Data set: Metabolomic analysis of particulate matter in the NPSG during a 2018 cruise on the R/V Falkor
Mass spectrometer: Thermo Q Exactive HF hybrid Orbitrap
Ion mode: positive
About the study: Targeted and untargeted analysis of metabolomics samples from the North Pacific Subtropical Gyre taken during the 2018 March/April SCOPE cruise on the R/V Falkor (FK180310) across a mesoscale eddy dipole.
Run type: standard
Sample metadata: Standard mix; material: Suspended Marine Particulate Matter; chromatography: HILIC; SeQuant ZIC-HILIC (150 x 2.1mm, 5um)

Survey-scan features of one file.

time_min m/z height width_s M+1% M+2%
13.88 469.918 1.5e5 12 - -
13.88 241.003 1.5e5 29 - -
13.88 252.976 1.5e5 14 - -
13.88 510.846 1.3e5 17 - -
13.88 511.895 1.3e5 16 - -
13.88 405.570 1.2e5 8 - -
13.88 260.988 1.2e5 38 - -
13.88 568.836 1.2e5 14 - -
13.88 220.024 9.7e4 18 - -
13.88 450.896 8.5e4 12 - -
13.88 269.926 8.1e4 14 - -
13.88 284.295 6.9e4 47 - -
13.88 122.547 6.2e4 120 - -
13.88 472.878 6.0e4 18 - -
13.88 178.123 5.3e4 75 - -
13.88 134.025 5.3e4 12 - -
13.88 249.020 5.2e4 10 - -
13.88 165.127 4.6e4 60 - -
13.88 311.185 4.4e4 30 - -
13.88 299.930 4.1e4 20 - -
13.88 87.045 3.7e4 74 - -
13.88 499.824 3.4e4 7 - -
13.90 707.997 2.5e5 12 - -
13.90 333.968 2.3e5 16 - -
13.90 495.869 2.3e5 16 - -
13.90 596.897 1.8e5 13 - -
13.90 213.098 1.6e5 32 - -
13.90 111.039 1.5e5 25 - -
13.90 711.892 1.2e5 12 - -
13.90 709.994 9.6e4 8 - -
13.90 365.011 9.4e4 10 - -
13.90 407.936 9.3e4 15 - -
13.90 699.907 8.2e4 12 - -
13.90 280.958 7.8e4 14 - -
13.90 246.028 7.8e4 25 - -
13.90 232.991 7.6e4 10 - -
13.90 270.975 7.6e4 14 - -
13.90 513.892 6.9e4 14 - -
13.90 279.961 6.8e4 16 - -
13.90 135.032 6.2e4 14 - -
